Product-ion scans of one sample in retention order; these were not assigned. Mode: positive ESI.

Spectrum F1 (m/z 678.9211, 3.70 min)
89.058, 25
107.068, 11
133.083, 100
166.092, 18
177.112, 14
199.125, 14
232.127, 13
243.153, 15
677.404, 21
678.931, 11

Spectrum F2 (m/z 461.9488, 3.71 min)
87.040, 12
89.057, 100
102.066, 24
133.081, 69
146.092, 18
166.079, 14
168.105, 13
177.111, 37
221.131, 18
459.223, 11

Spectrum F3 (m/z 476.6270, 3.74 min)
80.052, 18
89.058, 55
90.063, 17
102.065, 37
133.085, 100
146.093, 15
155.097, 30
177.109, 60
199.126, 16
221.135, 16

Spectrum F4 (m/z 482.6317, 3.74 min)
89.058, 69
102.064, 31
133.083, 79
144.074, 18
155.096, 45
166.089, 35
168.105, 18
177.110, 100
199.120, 25
221.138, 40

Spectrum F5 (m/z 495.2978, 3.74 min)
89.057, 68
102.065, 20
133.083, 54
166.092, 26
177.111, 33
221.138, 37
396.325, 71
414.336, 100
415.337, 25
495.295, 21

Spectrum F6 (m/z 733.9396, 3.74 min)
89.057, 96
133.084, 73
155.099, 21
177.109, 33
393.125, 19
722.951, 41
725.422, 29
731.459, 73
731.967, 61
733.934, 100

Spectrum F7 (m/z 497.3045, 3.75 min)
89.059, 99
124.080, 34
133.082, 100
166.089, 28
177.110, 47
188.101, 33
221.136, 30
232.130, 34
414.335, 42
494.300, 41

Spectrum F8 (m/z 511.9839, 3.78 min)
89.057, 70
133.084, 100
146.090, 14
155.097, 24
166.082, 21
177.108, 31
199.133, 15
210.115, 14
215.127, 57
479.295, 16

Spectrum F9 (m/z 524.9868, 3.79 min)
80.051, 18
89.057, 100
133.082, 56
146.089, 32
166.091, 33
177.116, 21
221.131, 23
236.123, 20
254.140, 18
518.625, 21

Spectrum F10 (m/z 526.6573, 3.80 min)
87.042, 22
89.057, 95
133.084, 100
144.076, 34
146.094, 19
166.088, 22
177.111, 60
188.102, 31
210.113, 19
221.136, 30

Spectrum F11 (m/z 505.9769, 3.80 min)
87.043, 23
89.057, 81
102.067, 26
124.078, 26
133.084, 100
155.099, 25
164.103, 27
175.093, 21
177.111, 48
503.274, 21

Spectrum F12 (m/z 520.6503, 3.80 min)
80.052, 24
89.057, 89
103.036, 19
131.068, 25
133.084, 100
146.091, 32
155.096, 37
177.110, 71
188.100, 27
221.141, 28

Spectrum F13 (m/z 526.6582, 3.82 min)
87.042, 17
89.058, 100
133.082, 97
144.073, 27
146.091, 32
155.098, 29
177.111, 61
199.124, 50
210.111, 20
221.138, 52

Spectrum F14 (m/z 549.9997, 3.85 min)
89.057, 77
102.066, 53
133.084, 100
146.094, 19
155.103, 19
166.090, 21
177.109, 84
199.122, 22
221.135, 25
283.177, 21

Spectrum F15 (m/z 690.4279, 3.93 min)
133.084, 10
197.118, 18
215.127, 81
216.131, 12
221.134, 7
241.144, 6
259.152, 18
303.178, 7
673.407, 11
690.431, 100

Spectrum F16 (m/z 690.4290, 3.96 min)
133.081, 19
177.111, 15
215.126, 85
241.142, 11
303.177, 11
347.211, 12
673.405, 11
688.205, 12
688.255, 14
690.431, 100

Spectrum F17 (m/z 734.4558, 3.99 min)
89.057, 8
133.083, 7
177.110, 10
215.127, 70
216.133, 7
259.153, 17
303.177, 9
699.413, 11
718.444, 10
734.458, 100

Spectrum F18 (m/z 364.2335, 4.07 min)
136.060, 36
138.060, 7
167.007, 7
173.078, 8
238.130, 13
241.054, 6
317.782, 7
318.121, 8
362.697, 10
364.234, 100

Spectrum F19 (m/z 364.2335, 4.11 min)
136.062, 46
173.112, 9
193.960, 8
238.131, 12
254.911, 8
304.101, 10
320.264, 12
320.767, 12
329.184, 8
364.236, 100

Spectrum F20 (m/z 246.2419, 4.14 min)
84.960, 8
106.082, 7
124.081, 9
129.068, 9
137.059, 10
172.088, 12
190.079, 9
206.133, 9
221.048, 8
246.240, 100

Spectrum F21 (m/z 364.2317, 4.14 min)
136.061, 37
154.998, 9
199.106, 9
220.118, 9
238.057, 11
238.126, 25
316.198, 9
347.206, 10
362.033, 13
364.231, 100

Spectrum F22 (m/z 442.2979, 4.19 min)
89.056, 12
133.079, 14
143.105, 100
221.131, 11
247.147, 10
276.134, 11
407.013, 10
425.280, 26
426.275, 16
440.262, 13

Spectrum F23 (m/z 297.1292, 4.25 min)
75.041, 8
84.080, 8
95.083, 11
123.115, 9
128.101, 8
150.061, 8
234.027, 9
237.109, 11
295.148, 13
297.127, 100

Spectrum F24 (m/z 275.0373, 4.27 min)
123.074, 12
129.066, 34
158.974, 100
159.975, 21
160.969, 69
194.108, 15
196.992, 12
205.101, 12
273.167, 20
275.037, 31

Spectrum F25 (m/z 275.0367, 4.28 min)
95.084, 7
127.981, 5
129.068, 8
129.171, 4
153.125, 6
158.974, 100
159.978, 21
160.972, 49
174.028, 4
275.036, 21

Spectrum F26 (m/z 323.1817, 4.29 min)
107.047, 10
158.973, 14
172.118, 10
291.032, 26
293.026, 13
305.154, 10
319.680, 13
321.145, 12
321.163, 15
323.179, 100

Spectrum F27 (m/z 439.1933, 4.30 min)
135.116, 14
191.115, 10
217.152, 8
314.068, 11
319.145, 13
330.116, 9
377.155, 15
379.177, 31
437.327, 9
439.198, 100

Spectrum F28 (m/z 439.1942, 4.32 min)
133.092, 10
149.135, 11
202.054, 9
308.162, 10
378.156, 10
379.148, 15
379.169, 15
437.181, 27
437.290, 13
439.197, 100

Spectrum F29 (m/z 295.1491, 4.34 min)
129.069, 9
133.058, 6
160.971, 59
161.975, 11
175.106, 7
219.115, 6
231.054, 6
277.036, 30
279.037, 12
295.151, 100

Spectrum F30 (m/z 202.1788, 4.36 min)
138.971, 1
148.972, 2
174.157, 3
174.183, 40
175.187, 5
180.980, 2
183.986, 2
184.145, 3
184.166, 13
202.177, 100

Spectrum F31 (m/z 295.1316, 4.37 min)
107.046, 12
121.063, 87
129.069, 10
147.079, 43
149.057, 77
160.972, 24
173.059, 9
277.036, 25
278.030, 8
295.135, 100

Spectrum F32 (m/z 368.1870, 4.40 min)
86.011, 7
114.053, 9
132.009, 26
160.038, 6
162.132, 8
247.136, 8
308.168, 12
322.178, 9
348.842, 6
368.185, 100

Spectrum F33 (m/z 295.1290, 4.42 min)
77.037, 7
107.048, 9
121.062, 48
122.066, 8
129.067, 11
147.081, 34
149.057, 61
160.972, 29
277.037, 28
295.132, 100

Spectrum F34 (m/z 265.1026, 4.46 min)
95.082, 8
103.074, 7
129.063, 7
132.956, 8
157.100, 9
205.076, 8
218.073, 8
222.110, 9
232.800, 8
265.104, 100

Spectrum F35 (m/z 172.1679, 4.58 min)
130.160, 8
132.000, 7
136.928, 8
143.990, 7
150.010, 18
151.987, 6
155.936, 7
172.169, 100

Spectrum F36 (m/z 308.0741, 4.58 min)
129.065, 22
158.974, 100
160.972, 80
161.976, 10
162.966, 11
275.037, 67
276.041, 18
277.035, 55
278.035, 10
279.034, 9

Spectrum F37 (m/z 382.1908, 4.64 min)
83.083, 23
105.066, 26
121.097, 64
122.103, 23
161.132, 26
261.141, 22
321.168, 70
322.167, 25
323.142, 34
382.191, 100

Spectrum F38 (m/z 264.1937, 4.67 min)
93.066, 10
121.063, 100
122.065, 11
138.091, 41
139.093, 20
170.084, 14
177.018, 9
202.116, 14
236.105, 13
264.194, 95

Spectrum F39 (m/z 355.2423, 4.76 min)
97.062, 6
131.084, 6
162.082, 5
213.078, 6
217.112, 6
224.150, 5
295.146, 5
331.295, 5
338.172, 6
355.243, 100

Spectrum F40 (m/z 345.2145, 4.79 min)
343.207, 100
345.214, 15

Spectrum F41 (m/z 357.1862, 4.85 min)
77.005, 7
107.064, 6
177.125, 6
187.046, 11
187.148, 10
247.003, 6
338.087, 6
355.232, 7
355.258, 16
357.186, 100

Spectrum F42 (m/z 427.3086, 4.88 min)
171.136, 100
172.140, 12
409.279, 16
410.287, 4

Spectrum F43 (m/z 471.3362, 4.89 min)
89.057, 3
171.136, 100
172.139, 12
453.307, 17
454.312, 4
469.201, 6
471.333, 4

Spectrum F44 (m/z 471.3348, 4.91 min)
133.084, 3
171.136, 100
172.139, 10
453.305, 16
454.309, 6
471.332, 4

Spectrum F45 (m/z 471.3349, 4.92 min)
89.057, 3
133.083, 3
171.136, 100
172.140, 10
453.304, 18
454.311, 5
471.334, 4

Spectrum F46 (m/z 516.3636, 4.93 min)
89.057, 3
133.083, 6
171.136, 100
172.139, 11
497.332, 23
498.335, 6
514.357, 27

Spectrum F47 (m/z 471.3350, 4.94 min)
133.084, 6
171.136, 100
172.139, 9
453.305, 15
454.309, 5

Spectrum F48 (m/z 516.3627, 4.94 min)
89.058, 4
133.083, 4
171.136, 100
172.139, 12
497.332, 19
498.333, 6
514.359, 25

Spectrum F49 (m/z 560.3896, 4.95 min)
89.057, 6
133.084, 5
171.136, 100
172.139, 10
541.357, 19
542.362, 5
558.384, 43

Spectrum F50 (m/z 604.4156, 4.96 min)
89.058, 6
133.084, 6
171.136, 100
172.139, 14
177.110, 3
585.384, 17
586.387, 5
602.411, 59

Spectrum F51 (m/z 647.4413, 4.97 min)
89.057, 6
133.084, 8
171.136, 100
172.139, 11
629.413, 19
630.409, 4
647.441, 34

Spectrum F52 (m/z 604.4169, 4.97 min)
89.058, 6
133.084, 5
171.136, 100
172.140, 11
585.383, 16
586.389, 5
602.411, 59
604.418, 3

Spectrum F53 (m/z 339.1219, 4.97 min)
119.046, 33
131.085, 13
145.026, 36
147.041, 100
177.052, 58
189.053, 17
223.072, 16
255.097, 84
317.171, 17
339.119, 88

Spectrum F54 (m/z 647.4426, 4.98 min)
89.057, 7
133.084, 6
171.136, 100
172.140, 9
177.112, 4
629.413, 12
630.415, 3
647.443, 22

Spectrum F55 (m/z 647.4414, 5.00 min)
89.057, 7
133.085, 11
171.136, 100
172.140, 12
177.109, 3
629.411, 12
647.441, 21

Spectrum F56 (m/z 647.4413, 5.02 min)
89.057, 12
133.084, 10
171.136, 100
172.140, 12
177.107, 5
629.409, 14
630.414, 5
647.438, 20

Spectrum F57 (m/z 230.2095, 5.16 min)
165.066, 4
167.172, 4
184.201, 6
202.171, 3
202.214, 41
203.217, 2
212.203, 25
213.202, 4
221.159, 3
230.209, 100

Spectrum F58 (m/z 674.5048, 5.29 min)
117.088, 30
175.134, 26
197.151, 23
248.159, 18
357.153, 24
359.140, 24
514.292, 14
599.297, 22
657.477, 20
674.509, 100

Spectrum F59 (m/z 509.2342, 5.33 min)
118.088, 11
185.096, 11
189.030, 11
247.171, 19
315.139, 11
389.192, 22
449.217, 30
473.358, 13
507.336, 12
509.240, 100

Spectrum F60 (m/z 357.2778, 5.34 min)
121.102, 16
149.129, 13
169.119, 9
209.059, 9
221.150, 11
314.186, 15
332.198, 11
333.195, 13
334.188, 15
357.275, 100

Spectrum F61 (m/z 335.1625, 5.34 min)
99.988, 10
147.112, 8
153.125, 7
176.118, 7
197.021, 10
201.158, 13
253.093, 7
289.296, 9
333.180, 8
335.161, 100

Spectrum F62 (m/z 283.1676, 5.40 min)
81.066, 24
85.028, 12
107.046, 100
133.064, 28
134.059, 9
147.081, 31
190.135, 10
243.097, 11
249.130, 15
283.168, 29

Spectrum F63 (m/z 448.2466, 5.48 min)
132.011, 14
240.982, 19
277.009, 38
383.155, 16
401.168, 19
419.175, 68
420.182, 35
426.137, 15
442.190, 22
448.251, 100

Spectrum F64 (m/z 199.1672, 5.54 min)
95.082, 6
181.034, 4
199.168, 100

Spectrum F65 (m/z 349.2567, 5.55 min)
95.083, 17
109.100, 3
151.145, 16
195.121, 3
199.167, 100
200.169, 15
211.167, 10
271.187, 25
272.199, 3
349.252, 3

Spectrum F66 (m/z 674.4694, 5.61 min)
89.057, 5
133.084, 8
199.168, 100
200.170, 13
657.442, 8
658.445, 4
674.470, 60

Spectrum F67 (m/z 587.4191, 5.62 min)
89.058, 3
133.083, 5
199.167, 100
200.171, 10
569.389, 20
570.391, 6
584.277, 5
587.417, 16

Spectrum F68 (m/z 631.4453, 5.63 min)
89.057, 5
133.084, 7
199.167, 100
200.171, 12
613.414, 14
614.418, 6
631.446, 18

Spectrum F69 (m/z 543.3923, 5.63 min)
89.057, 5
133.084, 4
199.168, 100
200.171, 12
525.365, 15
526.368, 5
543.394, 10

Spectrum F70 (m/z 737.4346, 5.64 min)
133.088, 10
199.170, 16
200.166, 11
227.198, 11
371.165, 27
395.230, 8
733.477, 10
735.383, 12
735.489, 11
737.430, 100

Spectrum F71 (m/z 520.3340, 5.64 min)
104.105, 8
184.075, 16
185.073, 8
199.168, 35
461.251, 8
479.312, 7
502.327, 7
517.296, 100
518.301, 67
520.336, 55

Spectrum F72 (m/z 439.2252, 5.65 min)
133.083, 10
177.106, 10
177.163, 11
199.168, 100
319.184, 13
371.160, 13
377.231, 11
379.214, 18
423.332, 11
437.253, 51

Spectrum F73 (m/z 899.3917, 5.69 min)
173.130, 11
277.200, 12
337.216, 20
479.239, 13
518.286, 11
779.366, 24
839.357, 16
895.431, 13
897.407, 41
899.394, 100

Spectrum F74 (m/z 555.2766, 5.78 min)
89.057, 10
133.087, 9
159.116, 10
315.198, 9
337.159, 9
379.160, 14
491.130, 9
495.255, 20
553.298, 15
555.277, 100

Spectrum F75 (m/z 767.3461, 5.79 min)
177.112, 8
183.115, 14
266.195, 10
325.210, 11
327.263, 8
527.261, 13
707.327, 12
709.332, 8
709.376, 10
767.352, 100

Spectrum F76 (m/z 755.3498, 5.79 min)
133.097, 10
177.129, 11
395.210, 11
453.259, 10
693.334, 24
695.327, 30
753.373, 100
753.437, 19
753.505, 21
755.348, 85

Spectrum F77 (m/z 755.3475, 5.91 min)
253.193, 33
313.212, 10
635.303, 20
693.347, 11
695.327, 19
696.330, 14
752.381, 14
753.369, 51
753.496, 33
755.345, 100

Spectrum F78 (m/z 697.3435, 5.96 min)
157.099, 9
517.295, 10
575.305, 11
577.299, 15
605.422, 10
635.346, 21
637.325, 22
694.349, 11
695.367, 82
697.346, 100

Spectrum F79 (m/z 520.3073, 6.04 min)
119.084, 13
147.117, 16
184.074, 10
203.178, 100
204.183, 18
261.219, 17
383.233, 15
403.234, 10
443.265, 57
444.266, 25

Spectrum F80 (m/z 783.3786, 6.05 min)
423.250, 12
481.286, 19
663.338, 15
721.375, 30
723.359, 39
779.391, 18
780.397, 14
781.407, 93
781.526, 10
783.382, 100

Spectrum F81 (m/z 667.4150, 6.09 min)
89.057, 100
127.143, 32
133.082, 83
177.108, 81
210.113, 33
247.204, 48
291.232, 39
665.422, 56
665.764, 43
667.411, 79

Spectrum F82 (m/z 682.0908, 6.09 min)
89.056, 91
133.084, 89
177.110, 66
221.140, 32
247.205, 32
254.138, 28
291.230, 32
680.098, 100
680.432, 63
682.083, 66

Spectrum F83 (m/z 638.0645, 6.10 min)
85.099, 22
89.058, 45
133.084, 100
155.097, 24
177.111, 55
291.233, 34
635.341, 23
636.069, 42
636.407, 55
638.062, 85

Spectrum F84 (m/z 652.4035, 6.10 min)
87.043, 28
89.057, 100
121.061, 23
133.085, 81
177.110, 66
254.142, 23
291.227, 24
647.058, 24
650.748, 49
652.396, 85

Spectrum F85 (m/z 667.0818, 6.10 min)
85.098, 24
87.042, 24
89.057, 75
121.064, 38
133.083, 100
177.111, 79
254.140, 28
291.228, 34
665.420, 72
667.073, 87

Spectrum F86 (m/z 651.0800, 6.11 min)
89.057, 100
121.062, 21
133.082, 92
177.109, 62
221.137, 28
247.202, 27
291.228, 41
407.203, 21
451.230, 25
651.076, 34

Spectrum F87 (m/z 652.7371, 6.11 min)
89.057, 69
133.084, 100
166.089, 31
177.111, 81
232.127, 30
247.203, 30
291.226, 31
650.746, 79
651.083, 66
652.730, 83

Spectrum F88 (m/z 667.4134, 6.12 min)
89.058, 78
121.062, 31
133.083, 100
177.111, 53
247.202, 35
291.229, 36
451.232, 30
665.414, 56
665.757, 42
667.407, 80

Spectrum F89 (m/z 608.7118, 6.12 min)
85.099, 25
89.058, 95
121.062, 23
133.083, 100
166.091, 30
177.110, 67
221.136, 31
247.202, 36
606.719, 25
608.704, 56

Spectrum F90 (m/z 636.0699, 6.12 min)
85.099, 29
89.058, 89
133.083, 100
165.090, 26
177.110, 68
221.137, 46
291.230, 25
630.398, 26
630.728, 32
636.070, 62

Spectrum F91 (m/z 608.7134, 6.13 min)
85.099, 31
89.057, 87
133.084, 100
166.088, 28
177.110, 74
221.137, 27
291.228, 26
606.720, 35
607.054, 44
608.705, 87

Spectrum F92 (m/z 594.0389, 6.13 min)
85.098, 23
89.057, 100
121.062, 22
133.083, 97
177.109, 55
221.137, 23
247.203, 39
291.230, 22
451.225, 26
594.032, 37

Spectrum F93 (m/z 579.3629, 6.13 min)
85.098, 30
89.057, 84
121.062, 24
133.083, 100
166.088, 20
177.110, 63
221.137, 28
247.204, 23
291.231, 20
579.356, 33

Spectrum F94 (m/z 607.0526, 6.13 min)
85.098, 33
87.042, 36
89.057, 94
121.063, 40
133.083, 100
177.109, 65
221.137, 32
247.205, 31
291.229, 28
607.053, 37

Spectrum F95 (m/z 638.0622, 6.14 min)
89.057, 87
133.083, 100
144.075, 34
165.087, 37
177.109, 56
221.138, 46
291.230, 35
636.067, 51
636.402, 58
638.061, 78

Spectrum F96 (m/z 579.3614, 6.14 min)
85.099, 43
89.057, 75
133.084, 100
177.110, 72
188.102, 28
221.138, 45
247.204, 27
291.229, 26
577.372, 24
579.354, 52

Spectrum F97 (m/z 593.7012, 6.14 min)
85.099, 27
89.057, 64
133.084, 100
166.088, 20
177.109, 51
188.102, 21
221.135, 24
291.230, 28
592.048, 21
593.694, 44

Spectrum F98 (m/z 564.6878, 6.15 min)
85.098, 35
89.057, 85
121.062, 40
133.084, 100
144.075, 26
166.087, 23
177.110, 75
188.101, 27
221.136, 25
291.228, 27

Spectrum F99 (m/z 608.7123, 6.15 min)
89.057, 81
133.083, 100
166.089, 25
177.111, 85
221.137, 43
247.203, 28
291.229, 29
601.054, 25
606.723, 38
608.709, 57

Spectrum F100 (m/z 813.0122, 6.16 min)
87.041, 11
89.058, 27
133.083, 28
177.109, 15
227.199, 12
247.203, 15
291.229, 14
810.537, 58
811.034, 58
813.012, 100

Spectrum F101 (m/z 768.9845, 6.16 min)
89.058, 45
133.083, 49
177.109, 39
199.122, 15
221.134, 15
247.203, 28
291.230, 28
766.510, 73
767.007, 56
768.984, 100

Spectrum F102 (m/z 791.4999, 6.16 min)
89.057, 32
133.084, 45
177.109, 27
227.199, 46
247.205, 22
291.230, 17
788.522, 68
789.023, 73
789.524, 46
791.498, 100

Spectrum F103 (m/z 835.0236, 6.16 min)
89.058, 19
133.084, 26
177.110, 14
227.199, 100
228.200, 14
247.203, 8
291.228, 6
832.547, 23
833.048, 21
835.024, 37

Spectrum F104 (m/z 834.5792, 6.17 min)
89.057, 12
133.084, 18
177.111, 8
227.199, 100
228.201, 12
291.231, 3
817.556, 6
832.549, 22
833.050, 18
834.581, 100

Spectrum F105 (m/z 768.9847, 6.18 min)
89.057, 43
133.084, 50
177.109, 29
221.138, 17
227.199, 100
247.204, 15
291.230, 23
766.510, 68
767.010, 64
768.984, 99

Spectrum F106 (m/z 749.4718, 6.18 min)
89.057, 19
133.083, 19
177.110, 10
227.199, 100
228.202, 16
291.231, 8
746.525, 34
746.971, 43
747.476, 33
747.525, 19

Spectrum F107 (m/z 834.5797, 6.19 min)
89.058, 7
133.083, 12
177.109, 6
227.199, 99
228.203, 14
817.549, 6
832.548, 9
833.048, 8
834.580, 100

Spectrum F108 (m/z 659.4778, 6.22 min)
89.058, 7
133.084, 7
177.110, 4
227.199, 100
228.203, 15
641.448, 11
642.452, 4
659.477, 19

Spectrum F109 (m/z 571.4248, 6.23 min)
89.058, 4
133.084, 6
227.199, 100
228.202, 15
553.395, 23
554.399, 7
571.425, 14

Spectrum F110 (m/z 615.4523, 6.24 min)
89.057, 5
133.084, 6
227.199, 100
228.202, 15
597.420, 14
598.424, 5
615.451, 16

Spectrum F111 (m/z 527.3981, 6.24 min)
89.057, 4
133.083, 3
227.199, 100
228.202, 16
509.368, 16
510.371, 6
527.397, 6

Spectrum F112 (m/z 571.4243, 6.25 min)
89.057, 4
133.084, 5
227.199, 100
228.203, 16
553.395, 21
554.397, 6
571.424, 12

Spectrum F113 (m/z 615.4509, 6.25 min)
89.057, 5
133.084, 6
227.199, 100
228.202, 14
597.422, 14
598.424, 5
615.451, 14

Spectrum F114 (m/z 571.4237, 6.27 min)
89.058, 4
133.084, 4
227.199, 100
228.202, 14
553.395, 17
554.398, 5
571.423, 10

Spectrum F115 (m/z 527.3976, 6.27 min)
89.058, 3
133.084, 4
227.199, 100
228.202, 13
509.369, 16
510.371, 5
527.398, 6

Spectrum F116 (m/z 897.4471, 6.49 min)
595.357, 8
597.347, 12
655.387, 11
657.359, 10
835.434, 11
837.428, 20
893.453, 12
893.581, 12
895.468, 52
897.451, 100

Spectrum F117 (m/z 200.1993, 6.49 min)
83.083, 18
84.086, 7
97.097, 10
107.081, 5
131.087, 5
135.119, 6
139.144, 5
184.200, 8
198.108, 8
200.200, 100

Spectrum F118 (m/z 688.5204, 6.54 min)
89.057, 38
133.084, 26
177.116, 25
207.795, 18
267.248, 19
464.278, 30
559.310, 19
589.440, 20
686.407, 19
688.527, 100

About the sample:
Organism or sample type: Homo sapiens
Acquired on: maXis impact HD
Preparation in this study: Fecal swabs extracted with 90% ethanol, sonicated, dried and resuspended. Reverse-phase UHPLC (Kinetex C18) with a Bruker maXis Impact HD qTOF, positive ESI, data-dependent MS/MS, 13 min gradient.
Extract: 90% ethanol-water
Method: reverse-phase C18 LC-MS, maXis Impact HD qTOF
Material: stool (fecal swab)
Study: American Gut Phase 1 - Metabolomics
Keywords: human, stool, fecal, metabolome
